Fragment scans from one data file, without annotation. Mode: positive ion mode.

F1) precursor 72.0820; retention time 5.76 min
42.0372 (100), 72.0806 (44), 43.0299 (21), 43.0234 (18), 45.0205 (12), 43.0049 (9), 53.0033 (6), 69.0461 (6), 43.0595 (5), 59.0600 (5), 41.0417 (4), 44.0369 (4), 44.0565 (4), 60.0462 (4), 44.0172 (3), 53.0393 (3), 55.0563 (3), 56.0519 (3), 70.0625 (3)

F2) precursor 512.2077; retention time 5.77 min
131.1179 (100), 281.0568 (18), 114.0904 (10), 132.1212 (10), 282.0533 (7), 147.0659 (7), 299.0611 (5), 503.1114 (5), 73.0467 (5), 283.0492 (4), 149.0449 (3)

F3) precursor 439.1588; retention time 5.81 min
131.1162 (100), 114.0918 (20), 59.0642 (8), 132.1212 (6), 128.9527 (5), 239.1485 (4)

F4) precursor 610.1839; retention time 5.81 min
355.0709 (100), 221.0807 (60), 131.1178 (49), 356.0817 (38), 357.0620 (38), 610.1810 (33), 73.0466 (27), 266.9982 (27), 89.0620 (22), 133.0877 (22), 281.0569 (22), 147.0607 (17), 281.0427 (17), 282.0534 (17), 380.8820 (17), 400.9872 (17), 415.2497 (17), 128.9479 (11), 148.0631 (11), 177.1137 (11), 177.1250 (11), 222.1034 (11), 223.0757 (11), 239.1048 (11), 268.0018 (11), 283.0493 (11), 283.2748 (11), 299.0540 (11)

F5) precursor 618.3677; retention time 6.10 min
618.3649 (100), 355.0629 (40), 610.1943 (22), 221.0852 (15), 73.0470 (13), 611.2017 (13), 133.0833 (11), 356.0711 (11), 357.0779 (11), 266.9984 (9), 281.0523 (9), 416.0404 (9), 611.1773 (9), 612.1612 (9), 612.1856 (9), 89.0584 (7), 147.0645 (7), 222.0827 (7), 266.9868 (7), 282.0583 (7), 356.0471 (7), 415.2524 (7), 613.1912 (7), 613.2052 (7), 614.4913 (7), 59.0657 (4), 74.0475 (4), 128.9515 (4)

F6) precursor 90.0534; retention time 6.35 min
42.0395 (100), 43.0322 (20), 59.0638 (10), 73.0485 (7), 80.0533 (6), 45.0182 (6), 43.0562 (4), 41.0430 (4), 53.0038 (4), 81.0458 (4), 44.0523 (3), 40.0210 (3)

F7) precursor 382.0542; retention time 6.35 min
59.0638 (100), 132.0749 (60), 182.0824 (22), 46.0711 (16), 359.1286 (16), 89.0560 (10), 128.9582 (10), 149.0197 (10), 154.0869 (10), 204.1262 (10), 131.1201 (9), 74.1011 (9), 90.0572 (9), 106.9033 (9), 108.9049 (9), 129.0543 (9), 183.0793 (9), 356.8759 (9), 45.0371 (7), 78.9853 (7), 133.0868 (7), 141.1133 (7), 144.9275 (7), 195.1280 (7), 199.1068 (7), 287.9025 (7), 106.0532 (6), 312.1557 (6)

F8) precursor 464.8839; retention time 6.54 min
162.1136 (100), 128.9531 (50), 341.0228 (45), 89.0586 (40), 429.0934 (35), 73.0472 (30), 133.0881 (25), 239.1527 (25), 283.1675 (25), 445.1218 (25), 59.0627 (20), 147.0661 (20), 380.8727 (20), 280.1160 (15), 290.8818 (15), 340.8692 (15), 342.0082 (15), 359.0389 (15), 430.0787 (15), 430.1080 (15), 447.1091 (15), 457.1632 (15), 98.0571 (10), 99.0472 (10), 148.0686 (10), 163.1102 (10), 175.1071 (10), 234.9307 (10)

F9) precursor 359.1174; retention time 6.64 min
59.0647 (100), 46.0671 (42), 182.0839 (41), 128.9547 (38), 234.9159 (26), 154.0866 (24), 89.0638 (21), 149.0211 (21), 195.1197 (21), 359.1225 (21), 106.9016 (18), 204.1237 (18), 356.8858 (18), 74.0949 (15), 78.9851 (15), 106.0515 (15), 141.1113 (15), 144.9288 (15), 151.0913 (15), 71.0904 (12), 89.1104 (12), 98.9826 (12), 108.9017 (12), 133.0865 (12), 161.0952 (12), 329.8654 (12), 331.8822 (12), 95.0878 (9)

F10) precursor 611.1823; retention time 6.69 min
355.0728 (100), 221.0869 (47), 356.0757 (42), 611.1794 (37), 89.0583 (26), 267.0048 (26), 281.0541 (26), 357.0612 (26), 73.0470 (21), 281.0683 (21), 380.8812 (21), 415.0359 (21), 133.0896 (16), 282.0459 (16), 358.0668 (16), 371.0973 (16), 401.0003 (16), 59.0646 (11), 128.9561 (11), 149.0416 (11), 207.0359 (11), 224.0880 (11), 266.9886 (11), 269.0000 (11), 340.8771 (11), 357.0399 (11), 401.9726 (11), 415.2486 (11)

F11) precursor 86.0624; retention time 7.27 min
42.0385 (100), 43.0340 (23), 73.0495 (9), 41.0430 (9), 69.0347 (7), 45.0380 (7), 80.0493 (7), 59.0626 (7), 44.0401 (5), 53.0058 (5), 45.0172 (4), 86.0635 (4)

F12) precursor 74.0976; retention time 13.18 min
42.0394 (100), 43.0340 (22), 59.0625 (9), 43.0247 (8), 74.0973 (7), 72.0846 (5), 45.0191 (4), 44.0532 (3), 44.0392 (3)

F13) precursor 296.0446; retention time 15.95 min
46.0681 (100), 223.9783 (93), 279.0947 (75), 201.0476 (64), 149.0210 (64), 250.9839 (34), 196.9682 (30), 280.0901 (19), 78.9876 (18), 104.1037 (15), 226.1093 (15), 202.0489 (14), 57.0729 (9), 163.0705 (9), 44.0523 (8), 173.0561 (8), 243.1373 (8), 83.0517 (6), 98.9854 (6), 121.0308 (6), 128.0671 (6), 150.0266 (6), 166.0872 (6), 265.1180 (6), 77.0402 (5), 81.0723 (5), 91.0544 (5), 98.0570 (5)

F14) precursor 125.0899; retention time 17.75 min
42.0385 (100), 43.0589 (65), 41.0429 (37), 73.0483 (28), 43.0210 (10), 77.0390 (8), 59.0647 (7), 106.0631 (6), 106.9044 (6), 60.0466 (5), 83.0607 (5), 91.0571 (5), 93.0574 (5), 108.9046 (5), 45.0190 (5), 65.0413 (5), 74.0488 (5), 111.0912 (5), 72.0690 (4), 122.0962 (4), 61.0664 (4), 78.0314 (3), 44.0588 (3), 45.0247 (3), 55.0556 (3), 56.0513 (3), 57.0697 (3), 58.0661 (3)
